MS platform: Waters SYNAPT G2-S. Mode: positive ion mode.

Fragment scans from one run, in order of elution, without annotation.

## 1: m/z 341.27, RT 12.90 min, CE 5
mz,intensity
125.13,6
169.01,6
252.27,6
257.97,6
270.70,6
299.02,10
301.08,5
326.05,10
341.22,6
341.27,100
341.28,23

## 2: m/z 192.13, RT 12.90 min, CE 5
mz,intensity
95.08,63
152.28,41
157.12,50
158.82,100
192.12,41

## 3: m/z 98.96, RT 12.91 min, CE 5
mz,intensity
54.19,100

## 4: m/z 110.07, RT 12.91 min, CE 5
mz,intensity
69.04,32
93.05,29
93.54,45
110.07,100

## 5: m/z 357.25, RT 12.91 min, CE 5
mz,intensity
115.97,26
142.09,23
214.99,30
241.25,70
327.20,17
333.16,27
343.30,33
357.25,100
357.30,15

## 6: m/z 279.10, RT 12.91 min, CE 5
mz,intensity
58.42,2
77.04,4
135.12,3
153.09,3
171.04,5
201.05,32
202.05,4
228.05,2
230.39,4
231.93,3
252.11,4
260.99,4
267.00,4
269.34,3
272.54,3
279.10,100
279.23,3
279.27,2

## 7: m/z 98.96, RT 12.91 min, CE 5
mz,intensity
98.08,100
99.05,82

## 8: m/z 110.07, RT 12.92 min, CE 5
mz,intensity
110.07,100
110.31,22

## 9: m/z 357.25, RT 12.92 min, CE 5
mz,intensity
79.06,89
237.08,37
272.81,61
274.20,47
290.40,33
315.23,100
357.25,26
357.26,40

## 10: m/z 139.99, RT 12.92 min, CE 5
mz,intensity
60.97,35
63.81,62
63.95,63
64.00,28
69.26,44
69.36,48
70.80,29
77.41,59
77.53,32
80.41,38
82.31,38
84.77,35
89.40,53
94.21,28
98.96,100
99.97,28
100.96,94
110.68,31
125.70,72
139.99,81
140.11,29
140.12,50

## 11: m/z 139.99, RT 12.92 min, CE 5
mz,intensity
67.19,21
69.05,10
71.83,15
82.88,39
96.14,24
98.96,100
98.98,13
100.96,10
102.96,10
103.35,10
116.97,10
133.29,13
139.99,16
140.09,45
140.12,10

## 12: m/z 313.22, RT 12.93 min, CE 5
mz,intensity
53.54,59
55.36,45
56.75,38
66.82,46
76.20,41
106.89,38
157.99,89
188.99,49
194.47,36
198.15,36
226.05,45
226.48,37
254.90,36
264.24,36
270.05,59
276.53,37
293.84,52
300.34,38
313.14,93
313.16,43
313.22,100
313.29,46

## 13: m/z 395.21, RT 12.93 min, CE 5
mz,intensity
68.55,20
108.56,25
111.04,57
122.02,20
151.15,100
202.34,22
202.88,62
203.01,25
279.01,24
288.80,28
289.17,28
298.28,26
329.08,36
332.88,24
341.03,26
341.48,26
342.20,22
356.15,22
362.84,21
372.96,28
385.41,24
395.24,38

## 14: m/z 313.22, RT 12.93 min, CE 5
mz,intensity
62.90,33
76.83,100
117.07,34
121.66,49
163.02,23
194.08,23
201.13,46
254.19,31
257.18,41
273.09,21
313.12,21
313.21,31
313.33,30
313.37,20

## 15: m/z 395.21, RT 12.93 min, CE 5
mz,intensity
92.13,53
173.09,35
184.31,27
241.15,29
243.13,29
244.83,37
263.00,61
271.10,57
291.23,41
324.91,61
327.18,29
332.28,37
341.18,59
395.21,100

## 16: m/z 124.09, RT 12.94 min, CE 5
mz,intensity
53.44,47
56.03,57
56.64,38
59.21,68
69.05,32
78.74,34
78.91,32
79.61,40
80.45,43
84.04,100
84.47,36
85.07,55
85.09,38
89.08,38
98.53,89
99.47,36
104.30,62
105.64,36
110.44,51
121.28,55
124.09,70
124.09,51

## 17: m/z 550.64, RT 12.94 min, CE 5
mz,intensity
53.60,6
98.74,7
160.54,7
170.44,6
173.77,7
175.03,5
198.25,12
217.61,15
227.21,5
249.21,8
326.22,5
374.42,12
384.09,7
455.89,13
479.95,5
485.97,5
522.29,95
534.71,5
535.41,5
541.51,6
550.32,7
550.64,100

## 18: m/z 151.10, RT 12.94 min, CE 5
mz,intensity
122.07,64
134.08,100
151.09,38
151.09,62
151.10,47

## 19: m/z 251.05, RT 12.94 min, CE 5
mz,intensity
109.07,13
152.07,15
174.09,13
175.02,29
181.13,13
196.12,17
211.10,14
226.11,6
251.04,20
251.05,100

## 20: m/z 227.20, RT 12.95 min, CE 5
mz,intensity
52.71,11
54.85,9
82.83,27
88.02,19
146.07,12
161.00,12
185.09,26
186.08,10
191.25,16
198.67,14
227.09,10
227.21,100

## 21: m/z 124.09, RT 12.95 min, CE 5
mz,intensity
52.71,8
80.05,11
83.06,37
84.08,10
107.06,15
124.09,100

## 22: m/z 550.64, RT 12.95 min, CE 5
mz,intensity
181.29,18
233.19,21
308.97,10
407.21,8
407.34,23
410.19,11
438.47,10
456.33,20
493.02,8
507.73,9
521.38,59
550.64,100
550.67,7

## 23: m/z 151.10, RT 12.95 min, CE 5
mz,intensity
110.07,58
110.09,15
120.53,18
124.09,15
126.10,22
132.05,35
134.77,18
135.09,22
137.11,42
151.10,100

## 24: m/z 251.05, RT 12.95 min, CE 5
mz,intensity
66.25,4
139.45,5
151.07,8
152.07,7
153.07,3
153.08,6
157.01,15
184.09,8
194.98,5
203.68,3
212.97,7
215.03,4
220.61,7
234.05,6
235.21,4
251.05,100
251.06,20

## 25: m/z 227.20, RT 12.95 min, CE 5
mz,intensity
54.04,16
109.51,20
112.65,12
143.69,17
144.06,14
170.12,14
227.06,18
227.13,34
227.20,100

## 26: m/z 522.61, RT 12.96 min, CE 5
mz,intensity
53.89,16
59.15,22
59.48,13
106.46,14
113.79,22
128.26,11
166.67,22
203.80,48
219.93,11
263.09,16
278.72,12
297.02,23
316.96,13
353.73,13
425.75,13
437.30,13
460.73,12
471.44,12
474.82,12
487.42,23
503.58,19
522.61,100

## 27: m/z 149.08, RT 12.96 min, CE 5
mz,intensity
56.77,55
70.06,74
84.57,100
96.06,74
111.08,84
131.07,48
149.09,94

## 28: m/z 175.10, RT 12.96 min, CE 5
mz,intensity
93.94,32
96.07,21
109.05,61
110.09,38
112.09,42
120.06,27
135.07,100
136.07,32
136.08,40
175.09,57
175.11,46

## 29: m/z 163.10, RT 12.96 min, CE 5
mz,intensity
70.87,37
71.07,47
79.06,45
83.94,43
101.25,27
107.06,100
110.07,37
122.07,33
123.35,49
148.07,55
163.04,35
163.10,76

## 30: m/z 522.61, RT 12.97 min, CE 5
mz,intensity
81.11,9
217.07,13
222.05,7
227.21,12
267.09,12
285.83,10
319.20,8
366.24,33
410.41,7
440.03,12
440.82,8
443.70,9
456.13,11
461.15,13
489.27,19
509.38,10
522.39,7
522.60,100

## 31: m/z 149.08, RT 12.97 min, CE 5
mz,intensity
69.04,88
93.04,35
105.41,31
110.07,46
123.81,61
136.09,33
149.03,51
149.08,100
149.47,53

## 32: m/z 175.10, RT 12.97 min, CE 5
mz,intensity
83.90,43
99.14,39
107.03,43
132.06,23
133.93,38
148.08,100
150.10,93
175.09,25

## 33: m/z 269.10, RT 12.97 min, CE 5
mz,intensity
68.57,13
77.84,13
87.76,37
107.22,11
126.39,12
141.89,15
145.06,13
148.42,13
153.44,10
160.09,13
164.30,13
165.93,12
179.88,11
196.04,11
207.24,15
216.73,13
219.97,13
239.69,13
241.07,28
266.42,11
267.15,31
269.11,100

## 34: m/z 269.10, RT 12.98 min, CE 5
mz,intensity
113.19,6
135.07,7
137.01,13
139.04,7
153.42,6
157.74,11
191.01,6
201.61,19
211.39,20
213.04,14
213.04,17
216.15,8
241.07,7
250.19,8
253.07,8
254.08,9
259.60,10
268.99,7
269.10,100
269.20,8
269.21,6
269.27,11

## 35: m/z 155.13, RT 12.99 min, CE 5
mz,intensity
53.48,34
54.85,27
60.13,36
63.74,35
63.85,31
72.15,26
74.64,26
74.76,26
85.14,64
87.54,39
97.59,27
111.48,26
113.96,27
114.10,50
119.82,28
130.02,50
135.91,35
144.87,26
150.43,55
151.47,35
152.93,31
155.13,100

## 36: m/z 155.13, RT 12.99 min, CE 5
mz,intensity
53.23,29
73.66,100
76.44,52
77.52,44
80.04,37
105.04,77
140.08,27
140.12,40
155.05,40
155.13,69

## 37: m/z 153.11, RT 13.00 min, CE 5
mz,intensity
64.52,35
74.31,29
77.31,39
77.84,68
82.48,35
95.82,35
97.60,72
102.45,34
106.83,44
112.09,68
118.24,38
121.78,34
126.51,37
136.09,76
138.10,43
139.12,34
147.21,63
147.94,38
148.49,39
151.20,46
153.11,63
153.12,100

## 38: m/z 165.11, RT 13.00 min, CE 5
mz,intensity
88.73,88
97.08,75
98.96,43
105.98,57
107.06,73
115.96,53
121.10,100
138.07,31
142.01,35
147.08,39
148.08,40
150.10,35
153.45,51
157.86,31
165.12,41

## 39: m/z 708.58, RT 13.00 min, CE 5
mz,intensity
56.03,34
61.58,29
227.20,33
236.01,23
315.17,20
410.09,14
432.57,24
437.86,25
450.14,32
452.58,36
467.79,26
474.69,15
476.55,19
500.13,15
504.95,23
548.50,15
550.75,29
629.06,17
662.23,21
662.72,14
708.53,15
708.58,100

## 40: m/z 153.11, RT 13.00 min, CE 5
mz,intensity
93.46,36
109.06,25
112.10,41
114.10,35
126.10,33
126.11,7
153.11,100
153.14,15

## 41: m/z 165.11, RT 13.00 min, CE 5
mz,intensity
73.07,33
97.08,36
98.96,21
111.09,31
123.08,20
124.08,41
124.09,26
126.06,31
126.10,50
127.83,27
148.09,71
165.11,50
165.12,100
165.14,31

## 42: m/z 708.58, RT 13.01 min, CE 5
mz,intensity
75.58,15
125.10,48
227.20,19
443.14,63
462.29,15
470.42,100
496.28,57
541.07,41
587.77,27
624.35,30
645.78,15
652.35,15
658.57,21
662.53,27
670.08,21
676.02,17
692.24,17
702.31,24
708.58,48
708.60,28
708.65,23
708.70,19

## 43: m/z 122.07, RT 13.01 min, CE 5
mz,intensity
53.12,27
53.96,41
54.16,24
56.66,26
63.35,43
67.75,38
75.16,30
77.74,34
78.80,27
79.47,22
80.06,59
80.67,29
83.02,34
83.06,100
84.73,51
86.59,40
90.42,47
96.36,26
97.04,36
113.43,35
116.37,36
122.07,81

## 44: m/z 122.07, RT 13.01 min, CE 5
mz,intensity
81.04,21
81.05,19
83.37,21
111.64,20
117.17,61
122.07,35
122.07,100

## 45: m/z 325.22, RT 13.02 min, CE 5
mz,intensity
57.97,87
63.31,63
72.09,45
115.54,58
138.84,45
149.62,44
166.56,73
178.73,42
185.89,42
190.90,46
197.06,56
209.05,51
210.10,51
230.21,83
246.67,75
258.41,55
271.47,52
280.68,69
284.09,100
316.91,56
317.66,48
325.10,56

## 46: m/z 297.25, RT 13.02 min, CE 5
mz,intensity
51.39,25
59.97,31
63.19,32
76.38,24
111.38,24
112.99,27
117.81,25
130.97,23
150.09,21
160.20,32
164.08,86
169.18,22
183.12,54
189.12,100
198.49,48
251.91,51
256.14,45
271.88,55
276.04,27
280.77,29
294.91,48
297.24,22

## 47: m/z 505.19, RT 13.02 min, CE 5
mz,intensity
53.24,32
63.24,36
66.51,75
71.69,47
178.12,34
197.39,32
248.43,28
360.34,30
430.06,36
477.93,100
493.35,40
505.18,75
505.20,74
505.23,49
505.29,38
505.37,43

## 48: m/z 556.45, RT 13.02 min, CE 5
mz,intensity
69.63,12
85.10,26
144.11,16
169.20,28
177.16,15
185.08,14
222.91,27
228.21,17
240.39,19
306.49,16
348.71,15
355.22,36
364.08,20
379.81,10
410.91,17
423.23,10
479.17,16
493.23,15
539.42,25
556.19,10
556.39,15
556.45,100

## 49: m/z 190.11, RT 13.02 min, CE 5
mz,intensity
70.74,31
95.03,100
102.28,49
118.01,58
174.09,42
174.15,93
190.10,37
190.11,100

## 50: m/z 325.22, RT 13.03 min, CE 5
mz,intensity
74.40,27
129.07,35
149.10,82
158.79,60
159.00,50
193.14,27
204.81,28
214.11,71
223.15,34
241.20,34
252.12,41
285.81,50
293.19,32
295.21,62
325.21,100
325.22,49

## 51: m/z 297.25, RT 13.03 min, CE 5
mz,intensity
100.25,12
163.30,13
187.26,11
192.98,13
194.11,14
257.00,11
259.08,10
267.22,12
293.81,19
297.10,12
297.20,11
297.22,23
297.23,23
297.25,100
297.26,13

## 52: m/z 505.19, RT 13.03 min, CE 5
mz,intensity
141.99,16
228.21,20
278.96,16
291.10,19
350.20,28
351.24,41
392.13,32
402.79,23
411.10,22
439.01,27
446.03,15
450.89,29
467.62,17
472.19,62
482.87,16
497.89,50
505.16,16
505.19,100
505.21,14
505.24,15

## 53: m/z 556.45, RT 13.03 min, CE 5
mz,intensity
177.11,19
216.84,24
216.98,19
227.28,24
239.24,18
283.27,29
386.07,20
392.74,30
396.72,27
399.70,14
517.81,14
539.43,54
543.63,41
556.45,100

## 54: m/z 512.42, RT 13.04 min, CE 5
mz,intensity
50.11,31
50.23,33
56.74,100
58.10,29
92.57,31
96.08,29
104.28,36
106.65,37
177.93,33
195.28,35
250.26,32
275.22,47
286.29,50
288.30,60
309.83,47
338.49,30
350.45,53
385.89,32
491.88,37
506.54,34
512.43,59
512.44,50

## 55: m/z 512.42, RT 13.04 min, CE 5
mz,intensity
131.27,55
147.23,42
172.19,34
196.43,48
242.03,45
244.14,41
300.05,59
366.26,41
374.02,45
375.33,30
385.07,31
391.55,49
393.86,69
407.35,55
425.65,42
468.92,30
487.54,86
495.41,56
500.93,34
508.09,48
512.30,100
512.32,30

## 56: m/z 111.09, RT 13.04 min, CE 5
mz,intensity
54.23,33
58.25,20
66.86,18
69.37,12
71.75,23
72.85,11
75.52,19
80.08,15
94.87,11
95.07,9
96.44,14
97.68,11
97.70,21
97.96,20
98.98,12
99.29,14
100.54,14
105.34,13
107.45,12
107.90,9
111.09,100
111.14,40

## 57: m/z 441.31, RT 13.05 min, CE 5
mz,intensity
98.45,60
151.97,52
163.61,67
167.06,44
192.85,35
211.96,71
233.88,44
249.02,40
252.12,65
293.77,67
343.22,58
376.28,71
377.40,35
382.24,50
386.34,38
402.19,38
404.35,65
414.44,46
424.64,79
441.24,90
441.27,75
441.30,100

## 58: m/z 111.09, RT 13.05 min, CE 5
mz,intensity
62.61,27
63.28,12
65.42,22
70.06,28
81.47,23
86.23,30
111.09,100
111.31,15

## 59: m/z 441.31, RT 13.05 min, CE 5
mz,intensity
106.96,40
146.69,29
148.80,21
157.09,21
160.06,19
163.25,19
296.08,26
306.94,35
315.17,26
342.13,65
362.11,19
369.75,26
387.69,22
394.41,44
403.16,29
417.56,43
441.19,51
441.23,100
441.28,48
441.32,31

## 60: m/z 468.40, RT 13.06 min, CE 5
mz,intensity
51.53,28
71.26,30
76.71,42
80.58,27
93.57,27
95.67,30
100.16,35
112.76,28
119.12,32
176.09,36
177.12,34
194.86,32
227.10,28
259.75,30
301.16,30
301.36,28
394.45,28
394.52,41
422.78,27
436.07,27
451.37,100
468.40,52

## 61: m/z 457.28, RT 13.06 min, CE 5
mz,intensity
55.58,40
67.44,22
67.59,58
73.33,41
165.04,22
223.54,23
223.77,24
235.05,69
251.63,100
304.30,30
348.50,26
357.47,31
372.98,22
382.22,77
412.19,22
412.58,30
425.27,24
440.31,30
450.29,28
457.26,26
457.29,23
457.34,45

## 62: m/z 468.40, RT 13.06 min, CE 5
mz,intensity
58.38,36
63.68,45
89.06,76
97.05,64
141.97,38
155.11,44
170.48,40
174.08,33
178.36,100
184.90,44
227.29,64
262.08,58
301.08,38
318.86,38
365.15,40
382.94,35
429.48,33
438.28,44
451.37,62
459.29,40
468.40,45
468.42,36

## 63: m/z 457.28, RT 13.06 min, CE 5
mz,intensity
51.20,38
117.42,33
130.58,51
152.98,49
284.91,60
308.27,44
380.66,35
386.97,51
403.22,35
406.28,100
418.16,35
457.19,33
457.27,67
457.28,95
457.29,35
457.51,51
